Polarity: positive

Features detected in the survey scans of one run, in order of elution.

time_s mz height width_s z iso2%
1028 533.351 7.7e1 5 - -
1028 442.429 7.6e1 5 - -
1028 458.358 5.0e1 5 - -
1028 583.581 1.3e2 7 - -
1028 661.625 1.1e2 5 - -
1028 423.348 1.1e2 5 - -
1028 540.434 1.0e2 3 - -
1028 446.348 9.3e1 3 - -
1028 718.701 8.5e1 4 - -
1028 412.378 7.6e1 4 - -
1028 539.411 5.7e1 3 - -
1029 688.655 1.1e2 8 - -
1029 641.547 1.1e2 5 - -
1029 405.314 1.1e2 20 - -
1029 383.329 8.0e1 21 - -
1029 513.512 7.9e1 56 - -
1029 745.575 7.8e1 7 - -
1029 432.345 5.8e1 7 - -
1029 658.610 1.6e2 29 - -
1029 702.534 1.4e2 7 - -
1029 380.324 1.2e2 22 - -
1029 686.640 1.1e2 5 - -
1029 688.533 9.4e1 5 - -
1029 418.328 6.1e1 8 - -
1029 746.719 5.1e1 6 - -
1030 698.592 1.5e2 4 - -
1030 652.655 1.5e2 28 - -
1030 643.562 1.2e2 9 - -
1030 690.673 9.9e1 3 - -
1030 584.606 6.7e1 5 - -
1030 336.289 5.9e1 10 - -
1030 420.340 1.2e2 15 - -
1030 685.429 1.2e2 7 1 -
1030 663.635 1.1e2 7 - -
1030 744.568 7.5e1 8 - -
1030 731.676 6.8e1 6 - -
1030 402.289 6.2e1 9 - -
1030 672.516 5.9e1 4 - -
1030 369.311 5.3e1 5 - -
1031 637.628 1.4e2 10 - -
1031 673.586 1.2e2 5 - -
1031 569.568 1.2e2 14 - -
1031 747.518 1.1e2 4 - -
1031 687.618 9.3e1 6 - -
1031 434.367 8.8e1 40 - -
1031 748.533 7.7e1 3 - -
1031 749.519 7.3e1 3 - -
1031 612.635 5.8e1 11 - -
1031 722.525 5.7e1 6 - -
1031 655.555 1.3e2 6 - -
1031 408.353 1.2e2 39 - -
1031 449.371 1.1e2 5 - -
1031 675.631 1.0e2 17 - -
1031 737.567 9.0e1 5 - -
1031 533.362 8.0e1 14 - -
1031 514.526 6.3e1 4 - -
1032 709.513 1.5e2 5 - -
1032 626.547 1.4e2 3 - -
1032 680.473 1.4e2 5 1 -
1032 515.419 1.3e2 53 - -
1032 726.617 1.2e2 7 - -
1032 469.441 8.6e1 5 - -
1032 412.384 7.6e1 13 - -
1032 528.544 6.7e1 19 - -
1032 738.658 5.7e1 3 - -
1032 215.126 4.5e1 11 - -
1032 404.316 3.8e1 6 - -
1032 664.656 1.6e2 3 - -
1032 503.418 1.6e2 9 - -
1032 617.564 1.5e2 9 - -
1032 647.613 1.4e2 14 - -
1032 704.681 1.1e2 16 - -
1032 663.649 1.1e2 14 - -
1032 417.308 8.9e1 6 - -
1032 660.497 8.2e1 6 - -
1032 611.176 4.6e1 4 - -
1033 597.598 1.1e2 7 - -
1033 645.597 1.1e2 10 - -
1033 443.333 1.0e2 15 - -
1033 611.612 9.9e1 6 - -
1033 653.546 6.8e1 4 - -
1033 729.582 5.7e1 4 - -
1033 500.514 4.6e1 8 - -
1034 502.427 1.5e2 26 - -
1034 677.647 1.1e2 12 - -
1034 583.473 1.1e2 8 - -
1034 421.343 9.3e1 8 - -
1034 659.508 8.5e1 3 - -
1034 381.317 7.9e1 15 - -
1034 402.292 6.4e1 14 - -
1034 500.506 5.9e1 4 - -
1034 786.615 5.7e1 4 - -
1034 667.677 5.7e1 3 - -
1034 536.162 5.5e1 3 - -
1034 789.584 5.4e1 7 - -
1034 461.375 1.4e2 10 - -
1034 426.397 9.8e1 21 - -
1034 625.631 8.8e1 6 - -
1034 611.512 8.6e1 5 - -
1034 716.552 7.8e1 4 - -
1034 729.620 7.2e1 4 - -
1034 472.381 7.1e1 4 - -
1034 403.296 5.7e1 10 - -
1034 679.563 4.6e1 5 - -
1034 182.192 3.8e1 5 - -
1035 629.545 1.4e2 9 - -
1035 512.404 1.4e2 15 - -
1035 668.591 1.3e2 25 - -
1035 623.614 1.3e2 3 - -
1035 655.568 1.0e2 3 - -
1035 394.333 1.0e2 5 - -
1035 379.306 8.4e1 4 - -
1035 705.675 6.2e1 4 - -
1035 465.409 1.5e2 11 - -
1035 686.627 1.3e2 9 - -
1035 692.673 1.3e2 6 - -
1035 459.350 1.1e2 11 - -
1035 527.416 1.0e2 3 - -
1035 740.632 9.3e1 7 - -
1035 555.557 8.8e1 7 - -
1035 725.620 6.9e1 4 - -
1035 720.714 6.9e1 9 - -
1036 497.473 1.3e2 15 - -
1036 408.355 1.2e2 3 - -
1036 597.489 1.1e2 12 - -
1036 540.436 1.0e2 10 - -
1036 706.694 9.0e1 9 - -
1036 675.648 8.0e1 5 - -
1036 788.601 6.4e1 11 - -
1036 790.582 6.1e1 6 - -
1036 313.238 6.0e1 4 - -
1036 575.407 5.7e1 9 - -
1036 631.578 1.6e2 27 - -
1036 701.590 1.4e2 3 - -
1036 669.563 9.3e1 3 - -
1036 398.365 7.1e1 4 - -
1037 699.209 1.3e2 7 1 39
1037 423.353 1.2e2 24 - -
1037 625.520 1.1e2 6 - -
1037 460.376 1.1e2 15 - -
1037 717.538 6.3e1 5 - -
1037 368.313 6.2e1 12 - -
1037 610.182 5.2e1 3 - -
1037 467.422 1.3e2 15 - -
1037 679.678 6.8e1 10 - -
1037 427.394 6.2e1 14 - -
1037 707.485 5.0e1 3 - -
1038 698.204 1.5e2 9 - -
1038 513.409 1.1e2 4 - -
1038 554.440 8.2e1 4 - -
1038 704.532 6.6e1 4 - -
1038 418.328 5.1e1 5 - -
1038 402.287 5.1e1 4 - -
1038 702.524 1.4e2 10 - -
1038 408.352 1.2e2 30 - -
1038 692.682 1.1e2 12 - -
1038 601.449 8.3e1 4 - -
1038 718.694 8.2e1 5 - -
1038 313.233 6.5e1 3 - -
1039 547.480 1.6e2 4 - -
1039 655.556 1.2e2 6 - -
1039 499.391 9.8e1 5 - -
1039 555.557 9.1e1 4 - -
1039 442.424 7.4e1 9 - -
1039 472.376 6.4e1 5 - -
1039 694.485 5.9e1 2 - -
1039 774.588 5.3e1 4 - -
1039 367.305 5.3e1 4 - -
1039 935.658 5.3e1 5 - -
1039 635.611 1.5e2 8 - -
1039 436.383 1.4e2 39 - -
1039 678.664 1.3e2 2 - -
1039 669.579 1.0e2 5 - -
1039 349.289 5.1e1 5 - -
1040 545.467 1.6e2 25 - -
1040 690.664 1.4e2 34 - -
1040 488.401 1.2e2 9 - -
1040 583.585 1.2e2 13 - -
1040 514.428 1.1e2 11 - -
1040 667.561 7.2e1 5 - -
1040 611.489 6.4e1 3 - -
1040 428.412 5.7e1 5 - -
1040 352.303 5.6e1 10 - -
1040 501.409 1.1e2 6 - -
1040 683.579 1.0e2 6 - -
1040 405.316 9.8e1 5 - -
1040 948.699 8.7e1 3 - -
1040 417.311 8.6e1 10 - -
1040 763.525 8.1e1 8 - -
1040 909.646 7.6e1 4 - -
1040 556.575 6.9e1 5 - -
1040 371.271 6.4e1 3 - -
1040 834.219 5.9e1 13 - -
1040 458.357 5.6e1 4 - -
1041 658.500 1.2e2 4 - -
1041 489.413 1.1e2 6 - -
1041 460.372 9.5e1 4 - -
1041 426.402 8.8e1 7 - -
1041 653.537 7.9e1 3 - -
1041 758.587 5.8e1 4 - -
